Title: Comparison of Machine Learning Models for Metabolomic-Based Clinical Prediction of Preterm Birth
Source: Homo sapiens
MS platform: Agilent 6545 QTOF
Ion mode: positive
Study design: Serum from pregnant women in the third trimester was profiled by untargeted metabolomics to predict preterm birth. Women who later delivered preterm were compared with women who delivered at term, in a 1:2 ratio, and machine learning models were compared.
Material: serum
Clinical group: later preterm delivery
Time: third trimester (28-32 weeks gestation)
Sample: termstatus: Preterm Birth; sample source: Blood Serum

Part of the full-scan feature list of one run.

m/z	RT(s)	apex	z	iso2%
157.083	43	1.4e3	-	-
168.025	45	1.3e3	-	-
82.014	45	8.9e2	-	-
73.532	45	3.3e3	-	-
126.999	45	2.1e3	-	-
66.018	45	1.7e3	-	-
223.988	45	9.5e2	-	-
149.953	45	8.6e2	-	-
74.032	45	6.2e2	-	-
68.982	46	1.7e3	-	-
123.079	46	7.6e2	-	-
161.029	46	7.3e2	-	-
161.165	46	6.7e2	-	-
133.097	46	3.9e3	-	-
116.070	46	3.4e3	-	-
309.164	46	2.2e3	-	-
146.081	46	1.0e3	-	-
115.086	46	7.1e2	-	-
295.149	46	6.1e2	-	-
146.165	46	1.3e3	-	-
156.076	47	1.9e3	-	-
310.185	47	9.3e2	-	-
220.933	47	7.4e2	-	-
169.095	47	2.6e3	-	-
272.943	47	2.1e3	1	-
204.957	47	1.4e3	-	-
288.921	47	9.0e2	-	-
170.092	47	8.7e2	-	-
331.145	47	6.7e2	-	-
340.930	48	9.8e2	-	-
408.917	48	8.6e2	-	-
243.941	48	7.3e2	-	-
189.160	48	3.5e3	1	-
463.024	48	6.6e2	-	-
531.012	48	7.4e2	-	-
259.063	49	1.4e3	-	-
287.069	49	9.8e2	-	-
176.122	49	7.7e2	-	-
179.089	49	7.7e2	-	-
395.037	49	6.3e2	-	-
327.050	49	3.4e3	1	-
212.040	49	1.0e3	-	-
161.128	49	9.7e2	-	-
608.872	49	7.8e2	-	-
155.079	49	7.6e2	-	-
313.034	49	7.5e2	-	-
355.056	49	7.2e2	-	-
200.040	49	6.2e2	-	-
177.061	49	2.2e3	-	-
744.845	49	8.0e2	-	-
427.150	49	7.6e2	-	-
676.857	49	7.1e2	-	-
974.810	50	3.1e3	1	-
668.867	50	1.8e3	-	-
736.855	50	1.6e3	-	-
446.886	50	1.4e3	-	-
378.898	50	1.4e3	-	-
804.841	50	1.4e3	-	-
600.880	50	9.8e2	-	-
872.828	50	8.8e2	-	-
812.831	50	7.5e2	-	-
174.938	50	7.5e2	-	-
106.950	50	7.3e2	-	-
940.815	50	6.3e2	-	-
448.177	50	2.4e3	-	-
310.911	50	9.2e2	-	-
514.873	50	9.1e2	-	-
582.860	50	6.4e2	-	-
454.202	50	1.6e3	-	-
221.018	51	3.9e3	-	-
556.857	51	3.3e3	-	-
488.870	51	3.3e3	-	-
624.845	51	2.7e3	-	-
484.052	51	2.5e3	-	-
692.832	51	2.4e3	-	-
760.819	51	2.0e3	-	-
422.881	51	1.5e3	-	-
490.869	51	8.9e2	-	-
354.893	51	1.2e3	-	-
553.166	51	1.1e3	-	-
614.816	51	1.1e3	-	-
546.829	51	1.1e3	-	-
476.184	51	9.6e2	-	-
548.826	51	9.4e2	-	-
480.838	51	7.9e2	-	-
302.073	51	7.2e2	-	-
298.063	51	7.1e2	-	-
552.039	51	6.6e2	-	-
198.974	51	6.6e2	-	-
410.854	51	2.1e3	-	-
284.908	51	1.7e3	-	-
342.867	51	1.4e3	-	-
232.896	51	1.3e3	-	-
478.842	51	1.2e3	-	-
412.851	51	1.1e3	-	-
234.893	51	6.3e2	-	-
274.881	52	1.0e3	-	-
400.825	52	8.8e2	-	-
344.865	52	8.6e2	-	-
536.799	52	6.3e2	-	-
470.810	52	6.3e2	-	-
276.878	52	6.1e2	-	-
364.052	52	9.0e2	-	-
402.822	52	8.4e2	-	-
468.812	52	7.2e2	-	-
334.835	52	6.7e2	-	-
406.036	52	6.2e2	-	-
206.893	53	2.8e3	-	-
208.891	53	1.9e3	-	-
134.018	53	7.7e2	-	-
332.838	53	7.3e2	-	-
317.157	53	6.7e2	-	-
391.120	53	6.3e2	-	-
266.849	53	1.1e3	-	-
156.042	53	9.5e2	-	-
392.794	53	7.9e2	-	-
200.068	53	7.6e2	-	-
264.851	53	9.0e2	-	-
324.807	53	6.3e2	-	-
299.243	54	6.4e2	-	-
164.029	54	1.1e3	-	-
60.080	54	8.1e2	-	-
189.134	55	3.0e3	-	-
383.114	55	2.2e3	1	-
76.076	55	2.2e3	-	-
314.778	55	1.9e3	-	-
430.695	55	1.7e3	-	-
219.026	55	1.6e3	-	-
312.781	55	1.2e3	-	-
490.650	55	1.0e3	-	-
106.086	55	8.0e2	-	-
138.906	55	7.9e2	-	-
129.102	55	2.2e3	-	-
372.736	55	2.0e3	-	-
374.734	55	1.5e3	-	-
432.692	55	1.5e3	-	-
98.058	55	1.4e3	-	-
316.775	55	1.3e3	-	-
96.922	55	1.2e3	-	-
90.091	55	1.1e3	-	-
488.653	55	7.9e2	-	-
494.841	55	7.7e2	-	-
207.145	55	6.5e2	-	-
434.689	55	6.5e2	-	-
198.862	55	2.6e3	-	-
258.817	55	2.1e3	-	-
152.022	55	9.4e2	-	-
370.739	55	8.9e2	-	-
140.903	55	6.0e2	-	-
254.823	56	3.4e3	-	-
184.094	56	3.0e3	1	-
154.058	56	2.4e3	-	-
82.945	56	1.6e3	-	-
200.859	56	7.1e2	-	-
196.864	56	2.7e3	-	-
160.035	56	1.3e3	-	-
261.011	56	1.3e3	-	-
320.965	56	8.7e2	-	-
396.007	56	7.3e2	-	-
182.057	56	1.9e3	-	-
318.968	56	1.3e3	-	-
340.047	57	1.2e3	-	-
247.201	57	1.0e3	-	-
230.952	57	7.5e2	-	-
152.068	57	1.6e3	-	-
275.170	57	1.1e3	-	-
378.924	57	8.5e2	-	-
228.170	57	8.2e2	-	-
237.051	57	7.0e2	-	-
116.106	57	1.1e3	-	-
257.160	57	1.1e3	-	-
376.927	57	9.9e2	-	-
338.049	58	4.3e3	1	-
143.118	58	2.0e3	-	-
99.092	58	9.3e2	-	-
169.058	58	1.7e3	-	-
146.091	58	1.6e3	-	-
176.127	58	1.5e3	-	-
215.175	58	1.1e3	-	-
277.213	58	1.1e3	-	-
174.152	58	7.8e2	-	-
172.133	58	6.3e2	-	-
132.053	58	6.1e2	-	-
158.117	59	4.0e3	1	-
208.069	59	3.0e3	-	-
276.216	59	2.7e3	-	-
154.085	59	2.4e3	-	-
158.153	59	2.0e3	-	-
217.154	59	1.9e3	1	-
270.957	59	1.5e3	-	-
346.120	59	9.0e2	-	-
178.086	59	8.7e2	-	-
157.097	59	8.3e2	-	-
262.065	59	8.2e2	-	-
155.118	59	7.3e2	-	-
231.144	59	7.2e2	-	-
214.142	59	6.4e2	-	-
248.975	59	6.1e2	-	-
204.139	59	6.0e2	-	-
302.122	59	3.0e3	1	-
204.123	59	1.5e3	-	-
184.107	59	1.4e3	-	-
215.139	59	1.3e3	-	-
230.063	59	1.0e3	-	-
205.048	59	1.0e3	-	-
168.076	59	8.8e2	-	-
228.126	59	6.2e2	-	-
208.094	59	2.3e3	-	-
180.101	59	1.2e3	-	-
226.115	59	1.2e3	-	-
211.107	59	7.5e2	-	-
156.101	59	7.0e2	-	-
102.091	60	1.2e3	-	-
147.119	60	7.9e2	-	-
147.076	60	3.5e3	-	-
120.065	60	3.3e3	-	-
241.154	60	2.4e3	-	-
123.091	60	1.6e3	-	-
141.069	60	1.6e3	-	-
148.060	60	1.5e3	-	-
170.079	60	1.3e3	-	-
299.195	60	8.4e2	-	-
245.074	60	6.3e2	-	-
238.079	60	6.1e2	-	-
242.100	60	1.6e3	-	-
110.071	60	1.4e3	-	-
291.067	60	1.2e3	-	-
186.148	60	7.3e2	-	-
249.155	60	7.1e2	-	-
238.118	60	6.8e2	-	-
209.090	60	6.3e2	-	-
172.040	61	1.3e3	-	-
178.107	61	2.0e3	-	-
213.123	61	1.7e3	-	-
224.089	61	9.5e2	-	-
164.091	61	8.9e2	-	-
136.075	61	2.0e3	-	-
162.076	61	1.1e3	-	-
191.077	61	7.6e2	-	-
244.078	61	6.8e2	-	-
291.104	62	2.5e3	-	-
165.055	62	1.3e3	-	-
129.065	62	9.7e2	-	-
311.195	62	7.7e2	-	-
282.118	62	6.9e2	-	-
160.097	62	3.6e3	-	-
229.118	62	2.2e3	-	-
133.031	62	1.8e3	-	-
108.044	62	1.3e3	-	-
90.054	62	9.8e2	-	-
216.073	62	8.5e2	-	-
249.036	62	7.8e2	-	-
278.123	62	6.6e2	-	-
216.122	62	6.1e2	-	-
227.102	62	6.1e2	-	-
262.127	62	3.0e3	1	-
159.027	62	2.0e3	-	-
142.047	62	1.8e3	-	-
219.083	62	1.3e3	-	-
281.142	62	7.5e2	-	-
139.050	62	7.1e2	-	-
223.082	62	6.9e2	-	-
149.100	62	6.2e2	-	-
240.083	63	2.9e3	1	-
214.107	63	8.0e2	-	-
176.093	63	7.9e2	-	-
98.096	63	7.4e2	-	-
247.078	63	7.3e2	-	-
134.027	63	7.0e2	-	-
261.093	63	6.8e2	-	-
117.073	63	3.3e3	-	-
217.118	63	2.1e3	-	-
172.096	63	2.0e3	-	-
231.083	63	1.7e3	-	-
187.109	63	1.2e3	-	-
202.082	63	8.3e2	-	-
210.073	63	7.9e2	-	-
142.086	63	7.0e2	-	-
249.106	63	6.9e2	-	-
123.044	63	6.9e2	-	-
126.054	63	4.3e3	-	-
216.097	63	3.5e3	-	-
202.107	63	2.9e3	1	-
128.070	63	2.1e3	-	-
156.063	63	2.0e3	-	-
260.113	63	1.6e3	-	-
137.046	63	1.6e3	-	-
127.047	63	1.5e3	-	-
146.081	63	1.5e3	-	-
206.102	63	9.0e2	-	-
158.082	63	6.3e2	-	-
192.086	64	4.2e3	-	-
198.073	64	2.2e3	-	-
70.064	64	1.7e3	-	-
234.098	64	6.5e2	-	-
232.118	64	1.3e3	-	-
174.113	64	1.3e3	-	-
104.070	64	1.4e3	-	-
174.013	64	9.3e2	-	-
234.066	65	1.7e3	-	-
320.157	65	1.2e3	-	-
102.055	65	9.5e2	-	-
228.084	65	6.4e2	-	-
152.031	65	3.0e3	-	-
190.107	65	2.8e3	-	-
222.096	65	8.5e2	-	-
140.031	65	1.2e3	-	-
184.058	65	1.1e3	-	-
188.128	66	4.0e3	-	-
84.044	66	6.9e2	-	-
98.984	67	1.4e3	-	-
260.029	67	6.3e2	-	-
294.153	67	1.4e3	-	-
224.936	67	1.0e3	-	-
158.046	68	9.8e2	-	-
202.060	68	7.0e2	-	-
154.047	68	3.5e3	-	-
270.107	68	7.9e2	-	-
223.048	69	2.0e3	-	-
226.933	69	6.5e2	-	-
261.022	69	3.0e3	-	-
131.929	69	2.5e3	-	-
182.950	69	1.5e3	-	-
133.926	69	7.9e2	-	-
156.036	69	1.8e3	-	-
172.956	69	1.1e3	-	-
166.978	69	6.7e2	-	-
103.022	70	4.4e3	-	-
209.060	70	3.0e3	-	-
238.013	70	2.7e3	-	-
112.990	70	1.6e3	-	-
176.549	70	1.2e3	-	-
157.083	70	1.2e3	-	-
250.092	70	6.7e2	-	-
66.004	70	2.6e3	-	-
81.009	70	1.6e3	-	-
88.018	70	6.9e2	-	-
313.079	71	2.1e3	-	-
94.504	71	1.5e3	-	-
286.044	71	8.6e2	-	-
139.979	71	7.6e2	-	-
111.020	71	7.0e2	-	-
72.004	71	6.5e2	-	-
193.997	71	1.3e3	-	-
94.017	71	1.0e3	-	-
104.039	71	1.4e3	-	-
85.498	71	1.0e3	-	-
120.014	71	7.5e2	-	-
188.000	72	2.2e3	-	-
147.031	72	7.5e2	-	-
161.029	72	6.7e2	-	-
311.065	72	6.4e2	-	-
215.069	72	4.1e3	-	-
72.937	72	2.4e3	-	-
89.506	72	2.2e3	-	-
132.987	72	1.4e3	-	-
97.969	72	8.0e2	-	-
122.964	72	6.4e2	-	-
192.979	72	3.3e3	-	-
131.001	72	2.7e3	-	-
86.517	72	1.5e3	-	-
136.048	72	1.3e3	-	-
158.962	72	1.3e3	-	-
137.019	72	1.2e3	-	-
132.003	72	1.1e3	-	-
191.971	72	8.4e2	-	-
182.985	72	7.0e2	-	-
68.993	73	1.8e3	-	-
88.932	73	9.3e2	-	-
249.094	73	1.0e3	-	-
149.046	73	9.4e2	-	-
162.050	73	1.6e3	-	-
208.067	73	1.5e3	-	-
248.079	73	1.2e3	-	-
196.042	73	1.1e3	-	-
217.154	73	9.8e2	-	-
208.094	73	8.8e2	-	-
167.090	73	8.3e2	-	-
299.028	74	2.1e3	-	-
284.169	74	1.8e3	-	-
230.064	74	1.6e3	-	-
240.083	74	1.6e3	-	-
194.618	74	1.3e3	-	-
391.075	74	7.9e2	-	-
211.068	74	6.7e2	-	-
205.067	74	2.0e3	-	-
152.031	74	1.7e3	-	-
174.150	74	1.5e3	-	-
246.099	74	1.0e3	-	-
126.065	74	9.8e2	-	-
129.102	74	9.0e2	-	-
222.130	74	8.5e2	-	-
116.106	74	8.4e2	-	-
231.046	74	8.2e2	-	-
339.138	74	8.0e2	-	-
110.070	74	7.9e2	-	-
98.096	74	7.9e2	-	-
112.050	74	7.5e2	-	-
305.082	74	7.2e2	-	-
181.052	74	7.1e2	-	-
